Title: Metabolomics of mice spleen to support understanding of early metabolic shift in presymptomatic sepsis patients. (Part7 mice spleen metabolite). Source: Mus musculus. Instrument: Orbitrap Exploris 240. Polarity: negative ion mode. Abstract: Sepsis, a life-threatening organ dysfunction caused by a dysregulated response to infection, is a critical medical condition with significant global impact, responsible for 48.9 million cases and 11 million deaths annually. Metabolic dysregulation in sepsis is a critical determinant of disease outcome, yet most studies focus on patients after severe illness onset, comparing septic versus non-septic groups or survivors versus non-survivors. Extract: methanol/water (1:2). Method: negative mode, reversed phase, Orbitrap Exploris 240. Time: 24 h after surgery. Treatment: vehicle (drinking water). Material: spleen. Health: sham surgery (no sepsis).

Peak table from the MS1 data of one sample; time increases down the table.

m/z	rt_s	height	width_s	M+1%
88.040	88	3.0e5	3	-
283.078	88	2.7e5	3	-
351.105	88	2.2e5	3	-
220.083	88	2.1e5	3	-
173.009	88	2.0e5	4	10
304.000	88	1.9e5	4	9
115.088	88	1.4e5	3	-
333.094	88	1.3e5	3	-
119.035	88	1.2e5	3	-
266.088	88	1.2e5	3	-
300.006	88	1.1e5	3	-
160.062	88	1.1e5	3	-
248.974	88	9.1e4	3	-
259.003	88	9.0e4	3	-
101.024	88	5.5e4	4	-
274.105	89	3.1e5	3	-
260.089	89	2.2e5	3	-
87.009	89	2.0e5	3	-
259.987	89	1.7e5	3	-
417.917	89	1.7e5	3	-
308.099	89	1.6e5	3	-
293.971	89	1.4e5	5	-
267.994	89	1.1e5	3	-
388.058	89	7.7e4	3	-
323.023	89	6.5e4	9	-
249.957	89	6.3e4	3	-
241.926	89	5.6e4	3	-
239.929	89	8.4e4	5	-
308.971	89	7.5e4	4	-
319.000	89	6.0e4	5	-
273.910	90	2.8e5	3	-
237.934	90	2.0e5	3	-
275.907	90	1.7e5	3	-
344.947	90	1.6e5	3	-
197.808	90	1.2e5	4	-
195.811	90	1.1e5	4	-
247.964	90	1.1e5	3	-
257.819	90	1.0e5	4	-
354.976	90	9.7e4	3	-
346.944	90	9.7e4	3	-
565.048	90	9.7e4	5	18
170.833	90	7.8e4	4	-
170.871	90	7.6e4	4	-
127.870	91	4.5e5	3	-
207.931	91	4.3e5	5	-
155.874	91	4.2e5	4	-
207.837	91	2.8e5	4	-
205.840	91	2.8e5	3	-
197.902	91	2.6e5	4	-
219.845	91	1.7e5	4	-
238.875	91	1.3e5	3	-
183.848	91	1.2e5	4	-
229.874	91	1.2e5	4	-
221.842	91	1.2e5	4	-
163.847	91	1.1e5	3	-
163.941	91	1.1e5	4	-
161.850	91	1.1e5	4	-
209.834	91	9.4e4	3	-
126.881	91	9.0e4	4	-
199.899	91	8.9e4	4	-
180.900	91	8.7e4	4	-
148.879	91	8.5e4	3	-
255.822	91	8.5e4	4	-
123.902	91	8.3e4	4	-
228.846	91	8.2e4	3	-
219.863	91	8.2e4	3	-
239.903	91	8.1e4	4	-
136.910	91	7.9e4	4	-
185.845	91	7.7e4	4	-
179.936	91	7.6e4	5	-
187.874	91	7.2e4	4	-
465.787	91	7.0e4	3	-
153.913	91	6.7e4	3	-
129.867	91	6.6e4	4	-
511.793	91	6.3e4	4	22
223.902	91	6.1e4	3	-
189.870	91	5.8e4	4	-
445.053	91	4.8e5	2	-
157.872	91	3.1e5	3	-
134.988	91	8.5e4	6	-
248.904	91	7.9e4	3	-
274.859	91	6.1e4	6	-
302.055	92	4.6e5	3	-
100.934	92	3.7e5	3	-
222.098	92	3.2e5	2	-
258.075	92	2.6e5	2	-
116.929	92	2.5e5	42	-
129.936	92	2.4e5	4	6
144.923	92	9.7e4	5	-
173.926	92	8.4e4	4	-
85.947	92	8.2e4	3	-
236.929	92	7.2e4	6	-
271.105	92	6.8e4	2	-
235.039	93	4.6e5	2	-
128.035	93	4.5e5	2	-
260.089	93	4.4e5	2	-
130.062	93	3.5e5	3	-
201.088	93	3.5e5	2	-
232.932	93	3.4e5	3	-
248.071	93	3.0e5	2	-
145.062	93	2.8e5	2	-
192.034	93	2.5e5	3	-
317.008	93	2.0e5	2	-
316.000	93	1.9e5	2	-
446.189	93	1.8e5	2	-
229.937	93	1.7e5	3	-
157.931	93	1.6e5	3	-
426.162	93	1.5e5	2	-
205.036	93	1.3e5	2	-
185.947	93	1.2e5	3	-
143.952	93	1.2e5	3	-
149.046	93	9.7e4	3	-
71.014	93	3.4e5	4	-
85.029	93	3.3e5	3	-
175.025	93	2.0e5	3	-
331.948	93	1.8e5	3	-
236.005	93	1.8e5	3	-
355.009	93	1.8e5	4	-
383.047	93	1.7e5	3	-
162.982	93	1.6e5	5	-
250.003	93	1.5e5	3	-
146.046	93	1.3e5	3	-
237.025	93	1.2e5	3	-
185.022	93	1.1e5	3	-
103.004	93	1.0e5	2	-
83.014	93	1.0e5	3	-
145.014	93	9.3e4	3	-
101.024	93	7.8e4	3	-
201.071	93	6.5e4	4	-
271.002	93	6.0e4	2	-
130.023	93	5.7e4	3	-
102.949	94	3.0e5	5	-
219.015	94	1.7e5	3	-
445.158	94	1.6e5	3	-
335.942	94	7.5e4	16	-
290.945	94	6.3e4	3	-
435.958	95	1.3e5	4	-
289.937	95	1.3e5	16	-
471.935	95	1.1e5	4	-
353.056	95	8.5e4	3	-
306.989	95	8.5e4	4	-
272.934	95	7.8e4	4	-
115.004	95	3.3e5	2	-
102.949	96	2.7e5	8	-
221.902	96	6.6e4	4	-
329.008	97	6.9e4	3	-
315.885	100	3.4e5	11	9
325.913	100	1.2e5	13	12
279.908	100	1.2e5	15	-
197.808	100	8.5e4	11	-
255.822	100	8.2e4	11	-
195.811	100	8.0e4	11	-
257.819	100	7.9e4	11	-
533.222	100	1.7e5	4	24
219.845	100	1.7e5	11	-
100.934	103	2.1e5	7	-
460.205	103	1.3e5	4	23
270.911	103	1.0e5	3	-
173.926	103	7.6e4	7	-
192.034	103	6.1e4	3	-
146.046	103	9.6e4	4	-
280.939	103	6.3e4	4	-
197.902	104	4.1e5	10	-
207.837	104	3.5e5	11	-
205.840	104	3.3e5	10	-
163.941	104	1.6e5	11	-
199.899	104	1.4e5	10	-
163.847	104	1.4e5	11	-
161.850	104	1.3e5	11	-
187.874	104	1.3e5	9	-
179.936	104	1.2e5	11	-
153.913	104	1.1e5	10	-
223.902	104	1.1e5	10	-
209.834	104	1.1e5	10	-
219.863	104	1.0e5	11	-
189.870	104	1.0e5	9	-
129.867	104	9.4e4	10	-
213.873	104	7.1e4	11	-
91.912	104	6.4e4	11	-
123.878	104	6.4e4	9	-
293.885	104	6.3e4	10	-
275.919	104	6.0e4	10	-
102.949	105	3.3e5	13	-
511.793	105	1.3e5	9	26
123.902	105	1.2e5	14	-
102.934	105	8.5e4	45	-
134.865	105	4.8e5	6	-
201.136	105	4.2e5	3	-
155.874	105	2.3e5	7	-
229.874	105	2.0e5	11	-
136.863	105	1.9e5	6	-
336.859	105	1.6e5	12	11
157.872	105	1.6e5	6	-
180.900	105	1.4e5	11	-
136.910	105	1.4e5	16	-
170.871	105	1.4e5	21	-
307.856	105	1.2e5	12	-
134.988	105	1.0e5	27	-
128.878	105	1.0e5	4	-
172.868	105	9.9e4	20	-
465.787	105	9.3e4	11	-
257.914	105	7.3e4	13	-
344.866	105	7.1e4	9	16
156.895	105	6.3e4	12	-
221.843	106	1.1e5	12	-
133.907	106	7.2e4	11	-
189.858	106	7.2e4	5	-
239.903	107	1.6e5	8	-
101.941	107	1.3e5	26	-
185.093	107	1.2e5	4	-
354.980	107	1.0e5	3	-
162.893	107	9.9e4	16	-
238.875	107	8.4e4	11	-
248.904	107	8.1e4	10	-
330.040	107	7.6e4	3	-
231.871	107	6.7e4	11	-
303.913	107	6.6e4	10	-
170.833	107	5.6e4	12	-
198.936	107	4.3e5	57	-
375.037	107	1.5e5	3	-
233.930	107	1.4e5	26	-
170.941	107	1.3e5	58	-
365.008	107	1.2e5	3	-
256.955	107	1.0e5	13	-
494.790	107	6.3e4	11	20
159.894	107	6.0e4	27	-
196.941	107	5.6e4	22	-
126.881	108	1.6e5	15	-
128.878	108	1.1e5	12	-
154.947	108	7.1e4	58	-
143.935	109	1.1e5	25	-
349.868	109	7.2e4	20	-
748.397	109	6.9e4	3	-
213.918	109	6.0e4	5	-
270.010	109	4.2e5	3	9
226.996	109	3.5e5	4	9
251.973	109	3.5e5	3	-
330.072	109	2.7e5	2	-
349.120	109	2.3e5	2	-
407.016	109	1.4e5	3	-
251.115	109	1.4e5	3	-
286.062	109	1.3e5	3	-
241.944	109	1.3e5	3	-
253.970	109	1.2e5	3	-
278.049	109	9.9e4	3	-
242.015	109	8.7e4	3	-
324.036	109	8.4e4	4	-
243.941	109	8.2e4	3	-
258.999	109	7.9e4	3	-
205.968	109	7.9e4	3	-
345.045	109	7.8e4	3	-
303.005	109	7.3e4	3	-
89.941	109	7.2e4	3	-
349.058	109	7.1e4	3	-
407.932	109	6.8e4	3	-
87.925	109	6.4e4	4	-
232.041	109	6.4e4	3	-
378.930	109	6.2e4	4	-
319.961	109	6.0e4	3	-
303.114	109	5.9e4	2	-
234.007	109	5.7e4	3	-
389.005	109	5.5e4	3	-
400.055	110	3.5e5	3	16
419.933	110	3.3e5	3	29
446.061	110	3.0e5	3	19
322.039	110	2.9e5	3	-
250.965	110	2.4e5	4	-
116.928	110	1.7e5	4	-
653.940	110	1.3e5	3	35
373.927	110	1.0e5	3	18
103.920	110	9.1e4	4	-
307.000	110	8.8e4	4	-
252.962	110	8.3e4	4	-
208.972	110	7.2e4	3	-
218.012	110	7.1e4	3	-
319.028	110	5.9e4	10	-
215.009	110	5.6e4	3	-
276.139	111	3.6e5	3	-
328.982	111	1.9e5	4	-
240.937	111	1.4e5	4	-
582.866	111	1.0e5	4	31
242.934	111	9.7e4	4	-
374.987	111	8.2e4	4	-
318.953	111	8.2e4	4	-
278.910	111	6.2e4	4	-
273.972	111	6.0e4	4	-
158.908	111	5.8e4	8	-
160.893	112	6.0e4	27	-
205.840	112	2.3e5	3	-
163.847	112	9.6e4	4	-
209.834	112	9.2e4	3	-
285.103	112	7.0e4	3	-
129.867	112	6.5e4	4	-
238.858	112	6.2e4	11	-
238.875	113	7.1e4	4	-
243.099	114	9.1e4	3	-
323.029	114	7.2e4	3	-
303.029	114	2.7e5	3	-
293.000	114	2.3e5	3	-
348.859	114	1.9e5	28	-
304.869	114	1.9e5	28	19
291.992	114	1.9e5	3	-
302.021	114	1.8e5	3	-
305.029	114	1.8e5	3	-
317.096	114	1.6e5	2	-
331.963	114	1.2e5	3	-
344.031	114	8.6e4	2	-
350.975	114	8.4e4	3	-
325.973	114	8.2e4	2	-
319.073	114	8.2e4	3	-
294.997	114	8.1e4	3	-
415.184	114	7.0e4	3	-
307.024	114	6.3e4	3	-
346.031	114	5.9e4	3	-
204.101	114	5.9e4	2	-
286.026	114	5.8e4	3	-
143.952	114	5.6e4	12	-
162.839	115	4.3e5	14	3
339.838	115	1.1e5	8	-
183.848	115	1.0e5	9	-
102.934	115	5.9e4	7	-
185.947	115	5.7e4	12	-
157.931	115	5.6e4	10	-
160.842	116	4.4e5	15	-
272.958	116	1.7e5	3	-
258.978	116	1.3e5	3	-
187.861	116	1.0e5	9	-
128.035	116	8.7e4	3	-
192.034	116	8.3e4	3	-
463.923	116	7.5e4	2	-
185.845	116	6.4e4	9	-
304.984	116	1.4e5	3	-
305.992	116	9.5e4	3	-
170.833	116	8.4e4	13	-
229.874	117	2.0e5	13	-
178.018	117	1.6e5	3	-
171.077	117	8.3e4	5	-
244.167	118	3.6e5	3	12
274.141	118	3.5e5	3	11
231.871	118	6.9e4	13	-
100.934	119	4.4e5	6	-
129.936	119	3.2e5	6	6
197.808	119	1.5e5	8	-
173.926	119	1.4e5	6	-
353.913	119	1.3e5	3	-
274.105	119	1.3e5	3	-
195.811	119	1.3e5	8	-
355.910	119	1.3e5	3	-
85.947	119	1.1e5	6	-
321.930	119	1.1e5	3	-
119.908	119	9.7e4	6	-
340.943	119	9.6e4	3	-
203.067	119	9.2e4	4	-
395.953	119	7.2e4	4	-
199.805	119	6.5e4	9	-
315.941	119	6.3e4	3	-
219.845	120	2.3e5	9	-
221.842	120	1.5e5	9	-
257.819	120	9.6e4	9	-
255.822	121	1.0e5	9	-
161.850	121	2.1e5	6	-
209.834	121	1.8e5	7	-
238.875	121	1.0e5	8	-
123.878	121	9.6e4	7	-
213.873	121	8.7e4	7	-
148.879	121	7.6e4	9	-
228.846	121	7.5e4	7	-
165.844	121	7.3e4	6	-
102.933	121	6.6e4	4	-
283.856	121	6.1e4	6	-
197.902	122	4.5e5	9	-
163.847	122	2.2e5	7	-
187.874	122	1.6e5	8	-
123.902	122	1.3e5	9	-
189.870	122	1.2e5	7	-
129.867	122	1.2e5	8	-
153.913	122	1.1e5	9	-
133.907	122	9.8e4	9	-
144.923	122	9.6e4	7	-
465.787	122	9.3e4	13	-
223.902	122	9.2e4	9	-
293.885	122	8.4e4	6	-
265.890	122	7.7e4	6	-
143.884	122	7.1e4	7	-
303.913	122	6.9e4	8	-
91.912	122	6.4e4	7	-
248.904	122	6.4e4	8	-
275.919	122	6.2e4	8	-
656.715	122	6.1e4	4	26
252.916	122	6.1e4	5	-
145.881	122	5.6e4	5	-
116.928	123	2.4e5	21	-
199.899	123	1.6e5	9	-
511.793	123	1.1e5	13	26
102.949	124	2.9e5	11	-
249.055	124	1.8e5	4	-
178.920	126	4.8e5	5	-
232.976	126	4.3e5	3	-
268.978	126	3.7e5	3	11
313.004	126	3.1e5	3	16
